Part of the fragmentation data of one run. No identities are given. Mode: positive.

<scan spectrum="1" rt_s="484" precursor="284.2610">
<mz_array>269.214 266.192 251.162 228.170 226.122 214.176 213.147 206.129 188.145 158.099 133.115 111.086 102.096 102.089 88.079 88.073 72.086 70.064</mz_array>
<intensity_array>24 82 24 24 23 25 26 27 28 38 24 15 16 37 100 17 16 19</intensity_array>
</scan>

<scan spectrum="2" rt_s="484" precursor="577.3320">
<mz_array>577.324 509.334 490.262 412.214 390.265 386.149 379.182 369.130 331.092 324.155 300.295 300.282 259.155 221.130 166.136 139.081 125.098 81.034</mz_array>
<intensity_array>72 31 41 48 31 37 31 31 37 35 100 34 42 63 47 36 31 33</intensity_array>
</scan>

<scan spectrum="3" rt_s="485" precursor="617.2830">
<mz_array>602.279 589.300 556.758 552.921 551.703 454.232 445.234 441.192 438.391 437.381 423.233 386.147 362.179 359.169 353.227 251.003 249.118 101.064</mz_array>
<intensity_array>36 84 48 100 40 80 37 35 45 46 36 56 42 62 60 40 43 38</intensity_array>
</scan>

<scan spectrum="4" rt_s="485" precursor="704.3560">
<mz_array>687.320 669.475 586.405 547.101 543.377 473.229 455.197 454.719 420.214 393.779 293.113 267.193 250.168 217.174 177.111 176.102 152.070 146.057</mz_array>
<intensity_array>12 15 16 12 12 13 100 11 11 9 13 12 13 12 9 15 10 14</intensity_array>
</scan>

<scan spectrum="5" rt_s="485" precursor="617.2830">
<mz_array>617.292 599.289 589.297 576.308 559.263 461.141 454.241 437.373 433.253 406.224 387.162 365.156 283.174 247.123 240.008 237.059 221.154 213.116</mz_array>
<intensity_array>100 2 10 2 1 1 10 3 1 1 2 2 2 2 1 1 2 1</intensity_array>
</scan>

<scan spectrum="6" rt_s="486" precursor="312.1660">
<mz_array>284.323 268.268 246.124 231.129 230.119 206.123 200.081 185.095 173.061 172.079 147.080 146.108 136.076 124.077 123.069 111.082 107.053 107.048</mz_array>
<intensity_array>5 7 10 10 100 4 4 11 5 5 6 5 16 6 7 7 15 4</intensity_array>
</scan>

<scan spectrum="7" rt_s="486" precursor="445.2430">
<mz_array>428.268 428.246 428.232 404.137 402.271 402.254 385.237 365.306 363.145 363.134 346.130 321.229 321.079 285.173 231.171 219.109 218.126 136.085</mz_array>
<intensity_array>35 55 19 15 56 50 100 21 19 59 14 12 19 22 18 18 16 22</intensity_array>
</scan>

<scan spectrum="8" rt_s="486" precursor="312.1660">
<mz_array>268.262 240.231 230.124 230.113 220.915 190.111 185.094 172.092 171.084 161.094 147.081 143.094 133.102 123.074 119.088 107.054 107.046 67.058</mz_array>
<intensity_array>15 12 100 46 12 12 15 13 19 14 23 13 18 45 12 33 11 17</intensity_array>
</scan>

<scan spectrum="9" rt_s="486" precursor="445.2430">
<mz_array>428.281 405.210 403.264 402.261 387.171 386.240 385.236 367.288 364.057 363.122 323.102 321.355 301.071 298.039 263.128 240.193 225.125 205.061</mz_array>
<intensity_array>8 6 14 25 10 21 100 7 6 35 8 6 6 7 8 8 12 10</intensity_array>
</scan>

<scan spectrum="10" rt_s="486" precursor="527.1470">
<mz_array>484.303 471.236 457.200 426.163 381.148 363.147 363.129 361.758 345.147 337.030 327.212 250.126 170.123 165.093 133.082 110.040 95.084 89.059</mz_array>
<intensity_array>44 100 35 46 43 57 95 48 82 35 36 39 37 48 79 39 37 54</intensity_array>
</scan>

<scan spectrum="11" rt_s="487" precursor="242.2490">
<mz_array>240.100 226.121 225.143 214.131 214.117 200.118 200.106 193.195 184.118 169.071 137.130 109.107 105.036 95.088 85.102 81.070 67.056 57.070</mz_array>
<intensity_array>44 37 34 28 39 100 71 47 36 61 29 53 30 49 39 41 37 46</intensity_array>
</scan>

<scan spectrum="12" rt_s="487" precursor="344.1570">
<mz_array>342.102 326.253 317.159 281.147 193.204 126.070 126.065 125.068 125.060 123.119 117.052 99.079 97.070 97.064 95.050 83.085 81.077 79.055</mz_array>
<intensity_array>6 4 5 5 4 6 17 48 99 9 5 4 44 100 17 5 8 13</intensity_array>
</scan>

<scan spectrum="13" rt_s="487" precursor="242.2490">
<mz_array>227.134 224.147 223.070 214.135 214.122 213.126 213.111 201.115 200.110 198.095 186.096 172.069 171.083 109.100 105.032 77.041 69.069 57.072</mz_array>
<intensity_array>39 18 21 37 100 28 17 16 74 49 48 20 15 15 22 17 16 48</intensity_array>
</scan>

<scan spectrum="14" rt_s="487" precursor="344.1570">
<mz_array>329.150 326.355 317.159 314.994 263.138 210.122 199.115 191.109 186.121 152.093 126.059 125.060 123.083 109.061 97.065 95.086 95.049 79.052</mz_array>
<intensity_array>4 4 9 4 7 3 4 9 3 3 5 100 4 7 77 5 9 13</intensity_array>
</scan>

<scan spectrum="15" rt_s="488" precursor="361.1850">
<mz_array>343.256 334.288 321.175 318.249 301.264 279.180 261.184 241.159 241.022 212.180 173.029 163.150 161.131 126.062 125.060 97.074 97.067 77.043</mz_array>
<intensity_array>7 8 18 7 10 9 22 12 7 11 8 8 8 23 100 8 33 7</intensity_array>
</scan>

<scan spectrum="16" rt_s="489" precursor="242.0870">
<mz_array>228.095 227.124 215.126 214.132 214.121 200.112 200.102 199.099 198.098 186.090 185.113 181.092 172.111 167.070 154.075 123.115 116.065 95.087</mz_array>
<intensity_array>22 17 32 69 100 55 68 19 17 29 15 18 15 21 18 24 14 29</intensity_array>
</scan>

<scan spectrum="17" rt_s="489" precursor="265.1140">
<mz_array>205.124 178.133 177.128 163.117 159.117 149.128 149.098 144.091 135.116 135.085 135.075 131.084 121.101 119.086 107.088 105.070 95.089 91.058</mz_array>
<intensity_array>19 19 100 16 54 12 31 21 15 47 14 43 32 25 20 12 18 14</intensity_array>
</scan>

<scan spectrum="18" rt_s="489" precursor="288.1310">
<mz_array>274.166 270.156 270.143 258.139 248.204 228.141 227.197 189.104 172.122 161.146 160.110 159.118 157.093 144.092 111.052 106.085 88.085 88.077</mz_array>
<intensity_array>8 14 8 7 7 27 9 5 9 6 12 100 9 8 9 14 6 9</intensity_array>
</scan>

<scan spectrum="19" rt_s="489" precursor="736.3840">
<mz_array>704.951 622.339 621.332 511.220 472.185 441.269 440.270 440.250 397.161 396.173 396.153 368.172 324.151 323.160 233.091 215.084 146.060 116.070</mz_array>
<intensity_array>5 12 14 19 6 7 5 10 16 22 100 4 5 9 18 11 7 4</intensity_array>
</scan>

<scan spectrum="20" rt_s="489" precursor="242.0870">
<mz_array>215.127 214.124 212.106 201.146 200.118 200.111 199.096 195.113 186.095 181.086 169.099 158.067 137.102 129.064 109.107 109.098 104.966 95.084</mz_array>
<intensity_array>15 100 73 25 19 55 21 23 77 17 17 21 17 17 47 18 17 17</intensity_array>
</scan>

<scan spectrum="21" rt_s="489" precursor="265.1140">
<mz_array>205.131 205.120 177.129 159.119 150.056 149.132 149.094 135.081 131.088 123.081 121.096 119.096 119.088 119.083 117.076 107.085 105.067 93.075</mz_array>
<intensity_array>20 18 100 53 14 18 19 42 28 16 18 17 18 19 16 26 19 23</intensity_array>
</scan>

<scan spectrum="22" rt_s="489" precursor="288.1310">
<mz_array>271.170 270.158 259.136 229.139 228.146 228.134 201.111 197.139 186.096 175.134 173.140 160.133 160.122 159.124 159.115 106.081 88.076 81.071</mz_array>
<intensity_array>6 9 5 8 13 8 5 5 7 8 12 7 15 35 100 9 10 6</intensity_array>
</scan>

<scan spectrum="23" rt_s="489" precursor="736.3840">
<mz_array>736.379 712.334 621.337 612.976 511.222 430.287 412.300 397.156 396.161 392.158 368.185 368.161 309.746 280.188 279.135 233.090 146.064 116.069</mz_array>
<intensity_array>13 10 8 8 18 7 9 23 100 13 7 7 9 7 7 13 39 15</intensity_array>
</scan>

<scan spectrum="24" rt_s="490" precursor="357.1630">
<mz_array>265.141 237.159 237.145 219.107 206.125 205.134 205.123 192.114 191.108 177.129 173.100 163.113 163.105 159.117 149.133 149.098 135.118 121.101</mz_array>
<intensity_array>8 8 10 15 16 11 63 9 100 86 7 21 8 16 11 9 10 8</intensity_array>
</scan>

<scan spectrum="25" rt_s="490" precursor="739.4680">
<mz_array>739.478 698.746 696.682 695.168 687.818 680.282 669.365 666.357 664.775 654.839 632.850 554.248 513.817 458.273 419.159 376.249 297.179 224.243</mz_array>
<intensity_array>100 2 2 1 1 1 2 3 1 1 1 2 1 2 1 1 1 1</intensity_array>
</scan>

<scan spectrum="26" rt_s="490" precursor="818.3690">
<mz_array>818.378 799.451 792.446 775.347 774.340 760.241 757.952 712.293 702.811 700.382 689.756 642.328 590.312 403.221 389.682 381.273 199.102 177.092</mz_array>
<intensity_array>100 3 3 8 18 5 2 5 2 3 2 2 2 4 4 3 2 2</intensity_array>
</scan>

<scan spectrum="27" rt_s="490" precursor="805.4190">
<mz_array>805.419 778.524 772.066 769.379 754.155 750.272 733.745 689.384 656.846 630.744 553.249 439.206 437.202 437.183 355.190 303.072 299.307 274.122</mz_array>
<intensity_array>100 5 4 5 8 6 8 3 3 5 16 4 3 5 5 5 3 6</intensity_array>
</scan>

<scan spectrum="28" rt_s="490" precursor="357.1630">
<mz_array>317.209 237.150 205.137 205.124 191.110 187.112 178.132 177.137 177.126 163.125 163.112 149.096 145.103 135.115 135.086 121.103 115.056 107.087</mz_array>
<intensity_array>9 12 13 58 100 9 14 16 30 19 56 15 25 7 9 32 10 26</intensity_array>
</scan>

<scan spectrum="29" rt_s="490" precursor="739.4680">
<mz_array>739.475 721.380 717.884 692.949 670.345 660.837 652.960 633.336 547.196 523.119 507.931 490.202 458.191 411.192 409.191 339.179 234.870 138.063</mz_array>
<intensity_array>100 4 3 3 5 2 2 2 3 2 2 3 4 2 4 8 2 2</intensity_array>
</scan>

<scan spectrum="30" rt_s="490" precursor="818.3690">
<mz_array>818.369 783.273 774.665 774.337 759.368 758.362 736.728 714.373 696.310 627.305 625.370 591.291 566.688 526.089 427.289 380.201 177.044 133.087</mz_array>
<intensity_array>100 6 5 27 6 7 5 6 7 6 6 5 6 6 6 5 7 5</intensity_array>
</scan>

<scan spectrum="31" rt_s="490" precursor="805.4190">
<mz_array>805.417 787.452 763.283 745.360 651.780 554.261 554.242 553.263 553.233 552.264 449.748 439.186 438.193 437.186 423.361 409.200 292.134 274.113</mz_array>
<intensity_array>100 6 8 5 4 16 12 8 9 6 5 18 11 15 5 6 5 4</intensity_array>
</scan>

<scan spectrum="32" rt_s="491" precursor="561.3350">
<mz_array>561.334 544.480 520.232 482.257 440.339 424.194 391.283 371.224 321.096 317.215 317.141 245.117 187.080 178.071 158.040 147.059 121.034 116.023</mz_array>
<intensity_array>100 24 24 19 28 30 31 19 19 22 24 42 22 38 35 57 29 22</intensity_array>
</scan>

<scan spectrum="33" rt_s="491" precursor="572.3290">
<mz_array>572.325 555.341 552.963 543.296 536.305 426.236 405.195 392.229 349.663 319.224 291.123 261.162 231.144 190.110 177.117 175.118 133.084 125.098</mz_array>
<intensity_array>64 42 42 100 45 67 39 37 47 64 37 46 46 52 40 38 48 61</intensity_array>
</scan>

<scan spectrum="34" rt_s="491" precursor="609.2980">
<mz_array>573.297 571.094 569.190 567.776 523.811 511.337 507.185 480.139 449.137 397.150 344.183 339.674 315.160 304.071 292.119 189.167 151.045 135.087</mz_array>
<intensity_array>86 86 100 66 75 61 66 64 86 59 75 66 66 86 80 59 86 59</intensity_array>
</scan>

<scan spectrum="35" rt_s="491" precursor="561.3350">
<mz_array>561.335 545.295 522.305 515.306 506.226 498.229 490.213 482.666 480.265 480.057 349.131 297.118 229.124 217.127 207.101 205.146 159.080 149.028</mz_array>
<intensity_array>100 22 16 19 35 15 16 16 28 29 21 22 19 28 18 16 17 21</intensity_array>
</scan>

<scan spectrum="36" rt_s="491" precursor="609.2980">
<mz_array>592.290 581.344 580.392 580.316 569.214 546.303 512.620 494.173 437.245 412.295 349.667 349.195 329.157 290.056 266.145 262.105 146.065 100.081</mz_array>
<intensity_array>74 59 60 78 86 45 48 64 100 45 42 64 71 58 99 49 51 42</intensity_array>
</scan>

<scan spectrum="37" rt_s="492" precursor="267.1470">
<mz_array>252.126 250.208 250.163 217.199 203.154 196.110 193.112 191.182 185.118 173.128 163.153 161.132 147.116 137.118 135.122 121.107 109.098 105.074</mz_array>
<intensity_array>40 59 46 88 34 48 47 35 28 28 62 56 37 35 57 100 34 49</intensity_array>
</scan>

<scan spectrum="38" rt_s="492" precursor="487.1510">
<mz_array>469.294 469.261 444.309 429.189 405.119 387.245 375.190 367.212 286.162 271.252 263.098 245.097 223.109 209.133 205.080 100.117 100.077 83.088</mz_array>
<intensity_array>63 49 45 64 51 46 73 100 73 58 61 64 42 49 42 67 49 43</intensity_array>
</scan>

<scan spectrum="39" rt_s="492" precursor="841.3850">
<mz_array>841.380 827.449 825.468 821.704 811.885 793.364 783.095 782.410 744.781 685.114 680.484 656.364 625.923 587.275 522.358 410.766 385.051 274.118</mz_array>
<intensity_array>100 5 4 4 5 8 5 4 12 5 5 4 4 7 11 4 8 8</intensity_array>
</scan>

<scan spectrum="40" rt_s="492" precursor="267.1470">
<mz_array>250.212 250.089 237.148 217.198 217.190 195.098 191.181 161.136 155.058 136.089 133.103 123.118 121.104 119.089 107.084 105.070 95.089 72.046</mz_array>
<intensity_array>46 69 48 40 50 38 66 55 40 40 69 57 100 71 48 83 48 60</intensity_array>
</scan>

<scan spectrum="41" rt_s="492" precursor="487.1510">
<mz_array>469.175 447.279 430.203 429.193 425.298 399.222 382.868 301.058 289.164 289.144 249.139 249.108 217.132 209.134 157.065 137.101 100.118 100.112</mz_array>
<intensity_array>22 30 24 68 23 35 25 33 24 31 30 39 23 23 27 26 42 100</intensity_array>
</scan>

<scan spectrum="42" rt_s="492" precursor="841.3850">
<mz_array>841.385 824.397 811.318 797.376 689.318 687.359 674.394 672.245 663.256 616.368 605.322 439.218 402.260 401.179 401.166 370.236 367.177 104.039</mz_array>
<intensity_array>100 6 7 6 6 5 6 7 5 6 13 6 5 9 6 5 9 5</intensity_array>
</scan>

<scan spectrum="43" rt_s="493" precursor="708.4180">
<mz_array>708.412 650.418 649.407 648.399 629.379 606.387 606.359 605.356 525.402 525.383 508.392 507.382 455.206</mz_array>
<intensity_array>3 2 29 100 2 3 7 30 4 5 10 52 2</intensity_array>
</scan>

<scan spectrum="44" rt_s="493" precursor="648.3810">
<mz_array>620.359 606.375 605.364 573.213 525.419 525.398 511.246 508.404 508.383 507.381 494.285 461.675 458.018 411.677 307.158 274.168 165.015 99.080</mz_array>
<intensity_array>8 38 28 16 8 14 8 30 15 100 9 9 8 7 8 7 8 7</intensity_array>
</scan>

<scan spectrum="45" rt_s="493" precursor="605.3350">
<mz_array>605.327 582.777 569.402 564.174 508.382 507.377 504.151 473.257 404.651 402.982 380.181 349.117 235.189 229.147 213.133 193.099 188.070 130.089</mz_array>
<intensity_array>47 5 5 5 38 100 6 6 5 6 5 6 8 7 6 6 4 6</intensity_array>
</scan>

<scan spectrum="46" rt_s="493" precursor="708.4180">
<mz_array>708.420 677.278 651.673 649.401 648.398 606.362 605.359 525.387 508.397 508.379 507.396 507.378</mz_array>
<intensity_array>2 2 2 31 100 11 36 3 4 7 20 48</intensity_array>
</scan>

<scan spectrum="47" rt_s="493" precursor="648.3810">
<mz_array>648.391 632.303 606.386 605.365 605.346 591.812 586.409 554.233 526.147 508.392 507.380 460.671 448.024 383.170 366.308 347.135 318.180 219.111</mz_array>
<intensity_array>100 12 27 35 18 10 12 11 10 31 62 10 13 10 13 11 13 9</intensity_array>
</scan>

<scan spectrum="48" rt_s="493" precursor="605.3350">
<mz_array>561.305 525.203 523.083 508.400 508.377 507.374 503.967 492.256 490.163 443.063 411.178 346.168 269.150 190.096 188.097 178.098 156.107 89.063</mz_array>
<intensity_array>7 6 7 13 20 100 11 7 6 6 8 7 8 6 6 9 6 7</intensity_array>
</scan>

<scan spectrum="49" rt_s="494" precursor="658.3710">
<mz_array>658.381 650.892 623.336 615.854 606.226 597.848 541.765 508.786 477.319 384.724 377.163 365.168 339.188 335.139 283.120 229.048 207.060 120.067</mz_array>
<intensity_array>100 5 3 4 3 3 4 3 5 3 4 3 3 3 3 7 2 4</intensity_array>
</scan>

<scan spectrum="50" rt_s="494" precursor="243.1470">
<mz_array>214.104 214.065 201.156 186.098 162.093 147.069 145.079 145.072 144.086 131.087 125.085 119.091 117.012 115.055 109.099 95.092 95.084 55.059</mz_array>
<intensity_array>8 8 8 11 100 12 14 8 9 9 16 15 10 23 37 28 23 14</intensity_array>
</scan>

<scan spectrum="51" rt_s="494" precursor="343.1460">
<mz_array>326.294 326.263 302.170 301.176 269.089 262.074 259.069 223.152 204.056 192.113 191.107 188.114 173.102 163.113 163.044 145.100 135.127 135.119</mz_array>
<intensity_array>11 14 15 12 10 10 15 13 9 14 36 10 15 100 12 13 13 19</intensity_array>
</scan>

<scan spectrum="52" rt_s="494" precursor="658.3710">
<mz_array>651.309 649.681 617.227 611.400 601.143 595.429 510.252 465.139 464.253 457.737 451.229 425.215 413.124 343.193 301.670 289.173 229.047 89.064</mz_array>
<intensity_array>63 100 67 56 59 45 69 59 49 73 88 40 68 53 49 97 79 53</intensity_array>
</scan>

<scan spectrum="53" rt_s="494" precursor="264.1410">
<mz_array>250.157 249.154 236.147 236.134 235.145 235.133 234.132 224.111 222.136 205.074 183.001 163.111 163.051 138.052 133.110 119.081 118.925 115.058</mz_array>
<intensity_array>15 16 12 13 33 100 17 15 20 11 12 12 9 10 11 10 10 9</intensity_array>
</scan>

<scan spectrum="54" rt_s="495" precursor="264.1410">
<mz_array>249.154 235.139 222.132 222.122 208.114 178.142 165.071 163.112 153.025 152.036 145.106 136.931 135.092 133.106 123.128 121.076 121.068 107.086</mz_array>
<intensity_array>22 100 21 25 11 10 10 18 10 9 20 10 10 13 10 17 9 9</intensity_array>
</scan>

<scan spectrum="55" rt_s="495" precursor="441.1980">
<mz_array>401.195 401.178 401.138 366.213 294.085 290.152 271.114 255.109 235.059 223.134 219.137 207.155 175.140 163.113 161.992 140.931 117.073 99.991</mz_array>
<intensity_array>76 81 70 48 65 96 72 100 59 52 72 72 54 65 74 48 80 85</intensity_array>
</scan>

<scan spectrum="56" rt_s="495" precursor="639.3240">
<mz_array>639.315 637.598 611.317 597.822 581.219 579.324 536.204 485.257 451.236 429.128 418.701 401.088 343.180 304.146 293.176 180.102 160.928 129.093</mz_array>
<intensity_array>100 11 7 7 7 8 8 7 9 10 13 8 8 10 7 7 9 8</intensity_array>
</scan>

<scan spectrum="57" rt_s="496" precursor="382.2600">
<mz_array>382.264 364.282 343.158 341.180 337.284 337.201 336.284 332.741 300.185 295.173 227.190 193.965 171.015 145.050 134.107 133.060 125.025 69.071</mz_array>
<intensity_array>27 33 26 41 25 25 100 27 43 64 26 24 48 31 32 29 29 39</intensity_array>
</scan>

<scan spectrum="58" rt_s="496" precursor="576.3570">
<mz_array>566.834 559.200 535.184 529.375 529.259 489.060 435.206 422.133 415.332 414.320 396.315 354.672 344.312 313.173 279.120 272.157 135.085 105.043</mz_array>
<intensity_array>47 28 26 23 30 22 25 28 36 45 100 30 22 22 27 24 25 27</intensity_array>
</scan>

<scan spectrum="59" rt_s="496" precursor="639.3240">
<mz_array>583.229 576.308 572.116 569.763 557.230 554.258 535.163 503.214 452.194 439.804 437.227 361.216 329.073 317.174 307.116 211.100 168.113 95.089</mz_array>
<intensity_array>50 75 81 47 44 100 83 52 64 47 67 61 70 86 64 80 52 61</intensity_array>
</scan>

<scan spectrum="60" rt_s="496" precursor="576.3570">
<mz_array>547.337 533.269 517.242 415.325 414.322 396.320 396.297 371.100 353.168 340.194 331.100 305.161 275.129 245.084 202.129 197.104 187.138 106.069</mz_array>
<intensity_array>27 34 84 52 35 55 32 100 33 27 52 30 29 29 50 46 27 74</intensity_array>
</scan>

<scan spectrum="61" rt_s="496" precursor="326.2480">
<mz_array>285.140 249.187 216.078 209.170 208.171 181.183 180.185 180.177 173.132 165.117 159.103 149.101 142.126 109.104 98.095 96.093 81.075 81.068</mz_array>
<intensity_array>6 6 7 6 61 12 26 100 10 7 6 5 7 11 7 8 7 6</intensity_array>
</scan>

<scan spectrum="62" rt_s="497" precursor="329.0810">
<mz_array>289.179 289.157 243.175 230.122 225.168 223.134 209.114 194.124 191.115 191.102 178.148 168.105 163.111 145.098 135.082 123.086 105.071 93.070</mz_array>
<intensity_array>14 34 12 15 23 12 17 27 17 15 18 13 100 16 17 12 15 13</intensity_array>
</scan>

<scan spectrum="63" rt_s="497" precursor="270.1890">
<mz_array>270.190 254.108 253.194 253.120 241.188 213.156 199.145 199.135 199.112 197.128 196.119 190.071 185.130 171.124 170.091 165.025 155.099 93.071</mz_array>
<intensity_array>31 26 25 32 66 34 28 33 24 21 41 25 100 31 29 21 21 23</intensity_array>
</scan>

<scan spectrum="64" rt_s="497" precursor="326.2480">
<mz_array>226.883 213.103 209.173 208.170 190.158 181.174 181.106 180.176 180.120 173.143 157.073 138.128 138.072 135.115 124.116 105.067 91.053 83.085</mz_array>
<intensity_array>7 8 9 67 13 14 8 100 7 7 14 14 9 9 15 7 7 9</intensity_array>
</scan>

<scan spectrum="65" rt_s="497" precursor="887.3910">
<mz_array>887.392 874.801 870.382 869.496 817.434 806.101 776.752 739.413 686.798 685.146 675.520 643.385 594.142 525.080 512.264 435.233 371.225 300.122</mz_array>
<intensity_array>100 2 1 2 2 1 2 2 2 1 2 2 2 2 2 2 2 1</intensity_array>
</scan>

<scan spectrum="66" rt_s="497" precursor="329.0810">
<mz_array>312.275 298.258 289.163 289.146 284.298 259.100 255.124 205.135 197.136 177.097 175.127 166.056 165.119 163.113 147.118 142.082 116.108 98.097</mz_array>
<intensity_array>50 32 100 50 26 27 47 34 26 54 28 29 36 70 29 26 48 36</intensity_array>
</scan>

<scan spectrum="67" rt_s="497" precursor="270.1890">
<mz_array>270.193 252.187 252.169 186.123 185.135 185.121 185.106 184.112 178.099 173.101 160.077 157.102 157.096 134.066 131.087 104.064 91.060 69.074</mz_array>
<intensity_array>17 17 29 25 16 100 17 27 17 21 18 33 16 25 26 25 29 30</intensity_array>
</scan>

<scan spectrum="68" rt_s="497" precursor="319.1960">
<mz_array>301.135 285.171 279.084 261.137 241.171 237.236 235.141 234.099 221.116 214.138 186.108 175.105 156.031 139.008 135.083 133.109 121.095 121.042</mz_array>
<intensity_array>48 55 65 80 60 45 100 51 48 43 63 40 42 42 65 80 42 54</intensity_array>
</scan>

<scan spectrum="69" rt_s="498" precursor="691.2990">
<mz_array>685.069 672.919 651.330 645.313 639.299 617.303 611.350 573.327 551.461 550.450 446.195 439.751 432.737 419.217 292.143 214.096 177.112 133.087</mz_array>
<intensity_array>43 40 37 76 51 37 100 40 47 48 40 69 53 37 40 64 48 79</intensity_array>
</scan>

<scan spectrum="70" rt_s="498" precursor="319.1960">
<mz_array>319.201 291.167 273.205 268.135 264.141 240.186 205.080 202.146 195.132 191.088 183.082 181.047 173.129 168.095 147.078 143.086 137.135 113.067</mz_array>
<intensity_array>59 100 48 47 42 50 45 48 41 45 42 61 59 42 53 74 39 65</intensity_array>
</scan>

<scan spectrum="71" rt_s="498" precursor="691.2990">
<mz_array>691.308 651.185 647.352 627.090 592.017 588.315 569.248 565.030 551.796 528.230 521.189 485.281 470.364 415.175 303.125 195.132 193.120 143.109</mz_array>
<intensity_array>100 3 3 3 6 5 5 3 5 3 3 5 3 4 5 5 4 3</intensity_array>
</scan>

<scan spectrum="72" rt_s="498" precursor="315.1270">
<mz_array>298.201 258.138 256.138 255.182 234.062 231.203 229.076 217.128 215.157 209.058 195.124 191.111 177.117 163.117 149.098 121.102 121.062 107.086</mz_array>
<intensity_array>12 12 12 20 9 11 17 15 10 10 10 12 10 100 22 16 17 15</intensity_array>
</scan>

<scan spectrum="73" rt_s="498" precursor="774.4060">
<mz_array>719.896 589.265 549.257 546.341 525.252 525.233 411.176 410.168 392.171 392.159 382.181 349.220 337.171 250.188 247.107 222.191 146.060 117.086</mz_array>
<intensity_array>11 13 13 12 15 37 21 100 16 20 13 12 17 26 12 12 21 13</intensity_array>
</scan>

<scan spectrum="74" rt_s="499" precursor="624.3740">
<mz_array>624.380 581.327 561.341 549.261 514.976 506.288 493.227 462.349 445.345 445.332 444.356 444.333 427.329 426.321 172.102 172.095 154.084 136.085</mz_array>
<intensity_array>8 3 8 3 3 3 3 4 9 25 14 100 5 9 7 4 7 5</intensity_array>
</scan>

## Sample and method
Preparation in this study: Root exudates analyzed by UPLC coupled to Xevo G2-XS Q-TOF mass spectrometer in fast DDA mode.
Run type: pooled QC
Project: CoverCrop RootExudates LCMS/MS DDA
Repository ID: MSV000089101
